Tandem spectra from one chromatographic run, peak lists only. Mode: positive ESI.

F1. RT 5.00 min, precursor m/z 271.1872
271.188  100 | 123.081  12 | 109.100  8 | 98.988  5

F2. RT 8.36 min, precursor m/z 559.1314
559.131  100 | 557.419  4 | 557.375  3 | 341.162  3 | 283.114  3 | 255.117  5 | 237.112  3 | 223.091  3 | 223.064  4 | 211.089  3 | 209.074  3 | 184.888  3 | 137.058  6 | 123.041  5

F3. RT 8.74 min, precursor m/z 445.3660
445.365  100 | 443.348  9 | 443.225  4 | 283.113  3 | 255.120  6 | 237.143  4 | 237.108  3 | 197.073  3 | 194.120  3 | 184.890  4 | 181.083  3 | 177.090  5 | 123.041  12

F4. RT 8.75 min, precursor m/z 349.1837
349.182  100 | 347.224  8 | 347.169  8 | 293.175  6 | 291.157  5 | 235.092  5 | 221.113  6 | 123.041  6

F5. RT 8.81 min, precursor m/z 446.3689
446.367  100 | 444.343  11 | 443.342  32 | 311.148  11 | 197.078  15 | 191.103  10 | 181.081  21 | 123.040  23

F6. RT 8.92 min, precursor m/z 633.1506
633.151  100 | 631.484  4 | 631.328  4 | 294.862  3 | 286.010  2 | 255.117  5 | 237.108  3 | 226.950  7 | 226.875  4 | 197.076  7 | 195.098  4 | 181.081  5 | 137.057  6 | 123.041  7

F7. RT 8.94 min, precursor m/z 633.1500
633.148  100 | 631.476  6 | 329.162  10 | 267.120  6 | 226.952  7 | 211.093  6 | 207.099  6 | 197.077  7 | 195.100  6 | 193.081  9 | 181.083  11 | 179.066  6 | 137.055  7 | 123.041  14

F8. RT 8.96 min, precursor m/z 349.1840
349.181  100 | 347.255  4 | 347.215  5 | 347.144  4 | 293.136  10 | 291.189  3 | 249.150  3 | 238.146  3 | 237.108  5 | 235.094  7 | 193.080  6 | 184.889  4 | 123.041  4

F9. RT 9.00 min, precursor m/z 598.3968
598.397  100 | 596.601  15 | 351.180  10 | 341.155  11 | 329.156  13 | 313.159  11 | 295.149  13 | 265.142  9 | 237.107  17 | 209.078  10 | 197.077  18 | 181.082  19 | 137.059  15 | 123.042  22

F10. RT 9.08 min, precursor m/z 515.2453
513.506  32 | 512.500  100 | 284.265  25 | 283.262  87 | 257.264  23 | 256.262  99 | 255.118  14 | 211.097  13 | 209.078  19 | 197.076  22 | 181.083  24 | 137.057  20 | 123.040  18 | 121.061  12

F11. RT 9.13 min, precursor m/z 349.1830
349.183  100 | 347.227  4 | 347.178  3 | 235.093  3 | 221.078  3 | 193.082  7 | 191.068  3 | 123.113  3 | 123.079  3 | 123.042  5 | 95.085  3

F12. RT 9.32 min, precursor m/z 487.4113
487.410  100 | 485.395  11 | 485.251  2 | 261.145  2 | 255.121  4 | 251.086  2 | 209.078  7 | 195.102  2 | 184.885  2 | 181.081  3 | 179.104  3 | 179.065  3 | 137.056  3 | 123.039  6

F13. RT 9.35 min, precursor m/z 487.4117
487.412  100 | 485.394  14 | 485.269  4 | 255.119  4 | 251.127  4 | 237.110  3 | 235.130  4 | 226.952  3 | 216.923  3 | 209.078  6 | 197.075  4 | 193.083  5 | 181.082  8 | 123.040  11

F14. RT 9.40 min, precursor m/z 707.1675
707.168  100 | 704.401  3 | 279.153  3 | 237.111  5 | 226.951  5 | 221.114  3 | 209.080  3 | 200.950  9 | 197.076  4 | 195.098  4 | 181.081  3 | 158.961  3 | 137.056  3 | 123.041  9

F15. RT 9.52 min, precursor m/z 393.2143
393.210  100 | 391.290  6 | 391.246  11 | 391.207  9 | 335.180  6 | 333.163  7 | 319.184  6 | 307.152  7 | 279.157  7 | 226.951  6 | 221.112  10 | 209.080  9 | 158.964  7 | 123.041  10

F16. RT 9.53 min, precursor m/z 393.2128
393.209  100 | 391.245  13 | 391.214  17 | 335.178  9 | 335.147  8 | 333.208  7 | 277.141  8 | 265.097  6 | 223.094  12 | 205.083  9 | 184.885  6 | 181.083  9 | 123.043  6 | 90.976  6

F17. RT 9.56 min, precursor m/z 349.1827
349.182  100 | 347.258  4 | 347.223  4 | 347.179  5 | 293.168  3 | 293.133  5 | 291.155  3 | 291.115  3 | 289.139  2 | 237.108  3 | 235.129  3 | 235.091  4 | 221.119  5 | 193.082  4

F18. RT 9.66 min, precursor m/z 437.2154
435.299  20 | 435.232  24 | 309.132  17 | 277.138  22 | 252.876  23 | 219.099  19 | 209.079  38 | 195.097  17 | 193.082  42 | 185.888  19 | 184.888  100 | 181.083  29 | 163.073  17 | 123.039  45

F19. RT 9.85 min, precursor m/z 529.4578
529.458  100 | 527.442  18 | 527.394  3 | 255.118  3 | 237.109  4 | 226.949  3 | 223.091  3 | 209.078  4 | 197.077  3 | 177.088  3 | 158.964  5 | 137.057  4 | 123.040  6 | 90.976  3

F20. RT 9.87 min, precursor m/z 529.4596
529.458  100 | 527.441  19 | 527.399  3 | 267.120  4 | 251.122  4 | 226.950  3 | 209.077  5 | 207.100  4 | 200.952  3 | 197.077  6 | 193.085  3 | 181.083  6 | 158.963  8 | 123.042  7

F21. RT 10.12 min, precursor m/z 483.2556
481.261  100 | 295.151  25 | 293.135  18 | 237.109  25 | 235.129  30 | 223.093  27 | 209.079  25 | 195.099  19 | 193.083  17 | 181.084  24 | 179.068  31 | 177.088  18 | 137.057  19 | 123.041  57

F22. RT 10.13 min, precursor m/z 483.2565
483.256  20 | 481.260  100 | 295.150  23 | 293.172  15 | 237.108  48 | 223.095  21 | 209.078  19 | 197.076  15 | 193.082  20 | 181.081  44 | 179.067  19 | 165.088  14 | 123.040  45 | 121.062  20

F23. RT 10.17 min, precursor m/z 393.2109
393.210  100 | 391.249  8 | 391.206  10 | 335.181  5 | 333.204  5 | 333.164  4 | 319.188  5 | 305.211  4 | 223.092  5 | 221.114  5 | 209.077  4 | 193.082  11 | 158.962  4 | 123.040  7

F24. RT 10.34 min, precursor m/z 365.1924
365.191  39 | 363.244  14 | 363.208  18 | 363.177  16 | 307.152  22 | 237.107  15 | 226.950  31 | 209.078  16 | 193.082  29 | 184.886  20 | 181.084  14 | 158.964  81 | 123.040  18 | 90.976  100

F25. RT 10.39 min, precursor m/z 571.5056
571.506  100 | 569.490  10 | 569.315  11 | 329.158  3 | 311.146  4 | 255.120  4 | 253.106  4 | 209.077  6 | 197.077  6 | 195.099  3 | 181.082  6 | 179.066  3 | 137.056  4 | 123.041  11

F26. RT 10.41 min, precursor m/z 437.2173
435.267  37 | 435.214  64 | 267.120  38 | 251.127  59 | 237.109  59 | 235.092  33 | 221.114  51 | 209.076  75 | 193.083  71 | 184.888  88 | 181.081  61 | 165.051  37 | 123.040  100 | 121.062  38

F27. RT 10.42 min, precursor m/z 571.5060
571.505  100 | 569.493  20 | 569.311  15 | 295.151  5 | 255.121  6 | 237.109  5 | 223.092  5 | 211.094  5 | 197.077  7 | 195.100  6 | 193.081  5 | 181.085  9 | 137.056  7 | 123.041  13

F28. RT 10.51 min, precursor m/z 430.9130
429.312  26 | 429.246  11 | 295.154  10 | 255.117  11 | 226.952  27 | 211.093  11 | 209.079  25 | 197.074  8 | 193.085  13 | 181.083  13 | 158.963  94 | 137.057  14 | 123.041  38 | 90.977  100

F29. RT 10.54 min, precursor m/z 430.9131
429.305  22 | 319.184  14 | 226.952  43 | 223.090  12 | 209.078  22 | 197.075  14 | 183.063  14 | 181.083  14 | 179.066  14 | 158.963  100 | 137.056  11 | 123.040  30 | 121.062  11 | 90.976  84

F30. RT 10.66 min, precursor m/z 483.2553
483.257  23 | 481.263  100 | 295.148  33 | 255.117  22 | 251.125  21 | 237.107  37 | 235.129  33 | 223.094  24 | 197.077  31 | 181.083  50 | 179.103  23 | 179.066  34 | 137.056  35 | 123.041  88

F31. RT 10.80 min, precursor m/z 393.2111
393.208  100 | 391.246  10 | 391.196  12 | 335.178  8 | 333.202  6 | 333.167  5 | 277.140  9 | 237.109  5 | 223.093  6 | 209.077  9 | 193.082  6 | 191.068  5 | 163.071  5 | 123.041  8

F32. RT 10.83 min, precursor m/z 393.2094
393.209  100 | 391.240  7 | 391.206  14 | 333.202  4 | 323.143  5 | 235.129  4 | 223.093  8 | 209.078  5 | 193.083  5 | 191.066  6 | 181.083  7 | 177.087  5 | 165.090  5 | 123.041  11

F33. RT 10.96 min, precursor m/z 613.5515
613.553  100 | 611.541  6 | 611.416  5 | 611.304  5 | 329.155  6 | 295.149  5 | 237.109  9 | 197.076  6 | 195.097  5 | 193.082  6 | 181.083  7 | 137.057  8 | 123.042  13 | 121.061  6

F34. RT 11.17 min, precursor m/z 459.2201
269.135  21 | 267.119  16 | 255.119  62 | 253.141  19 | 237.110  20 | 211.094  17 | 209.076  27 | 197.078  57 | 193.082  22 | 183.060  31 | 181.082  45 | 179.066  24 | 137.057  42 | 123.041  100

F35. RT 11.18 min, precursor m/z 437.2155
435.269  37 | 435.234  45 | 435.198  38 | 277.139  37 | 267.118  49 | 251.125  37 | 237.109  66 | 235.130  46 | 209.076  74 | 197.076  51 | 195.099  33 | 193.083  89 | 181.081  61 | 123.040  100

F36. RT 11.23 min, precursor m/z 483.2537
481.262  100 | 353.192  28 | 295.150  31 | 255.120  29 | 237.108  57 | 235.129  30 | 223.094  44 | 209.076  39 | 193.084  35 | 181.082  57 | 179.066  31 | 137.058  34 | 123.041  97 | 121.061  27

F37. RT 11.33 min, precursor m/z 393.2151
391.241  89 | 391.204  98 | 335.182  66 | 333.200  86 | 277.143  50 | 223.093  62 | 221.114  52 | 209.078  82 | 205.083  39 | 193.082  100 | 181.081  36 | 165.086  46 | 163.074  45 | 123.041  84

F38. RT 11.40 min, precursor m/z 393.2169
391.244  84 | 391.209  79 | 335.184  81 | 333.166  55 | 307.149  48 | 293.167  37 | 261.145  49 | 223.093  74 | 221.114  36 | 209.077  75 | 205.078  36 | 193.083  100 | 137.056  42 | 123.040  88

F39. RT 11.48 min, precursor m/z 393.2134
393.208  100 | 391.241  18 | 391.208  19 | 335.180  8 | 333.202  9 | 333.168  8 | 249.108  11 | 237.108  9 | 223.092  10 | 205.081  11 | 193.085  10 | 191.027  9 | 163.072  10 | 123.041  15

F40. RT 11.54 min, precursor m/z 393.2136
393.208  100 | 391.279  7 | 391.242  13 | 391.204  19 | 335.219  8 | 335.182  9 | 333.173  9 | 235.093  8 | 223.094  10 | 209.078  7 | 205.082  11 | 193.081  15 | 191.068  9 | 181.083  8

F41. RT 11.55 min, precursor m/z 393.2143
391.243  87 | 391.207  79 | 335.181  76 | 265.102  44 | 237.106  58 | 237.072  44 | 223.092  89 | 221.112  60 | 205.081  60 | 193.082  74 | 191.067  44 | 177.090  43 | 165.089  48 | 123.041  100

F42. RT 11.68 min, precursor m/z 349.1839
349.182  100 | 347.251  4 | 347.215  3 | 347.179  8 | 293.135  6 | 291.155  7 | 291.118  3 | 235.090  4 | 223.093  3 | 209.079  3 | 181.081  3 | 179.105  2 | 163.070  3 | 123.042  3

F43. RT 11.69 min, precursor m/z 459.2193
457.344  33 | 255.118  46 | 253.101  24 | 237.109  22 | 209.076  22 | 197.078  59 | 195.100  22 | 193.082  31 | 183.062  54 | 181.082  61 | 179.067  28 | 137.057  63 | 123.041  100 | 121.062  21

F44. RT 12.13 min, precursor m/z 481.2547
481.261  100 | 479.251  9 | 293.134  6 | 255.117  5 | 237.109  6 | 235.129  5 | 223.092  5 | 195.097  6 | 193.081  7 | 181.083  11 | 179.067  7 | 177.088  5 | 137.056  7 | 123.042  13

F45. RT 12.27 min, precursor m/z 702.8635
644.013  3 | 430.912  8 | 362.926  13 | 294.939  3 | 282.892  4 | 280.893  4 | 227.953  4 | 226.950  100 | 158.964  29 | 90.976  6

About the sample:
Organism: Mus musculus
Instrument: maXis
Preparation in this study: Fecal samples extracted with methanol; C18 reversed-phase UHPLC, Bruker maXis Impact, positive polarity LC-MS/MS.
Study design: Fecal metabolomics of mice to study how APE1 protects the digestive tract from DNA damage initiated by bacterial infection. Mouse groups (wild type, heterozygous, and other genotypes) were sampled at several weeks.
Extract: methanol
Material: feces
Method: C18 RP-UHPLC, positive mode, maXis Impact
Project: SEED Mouse Fecal
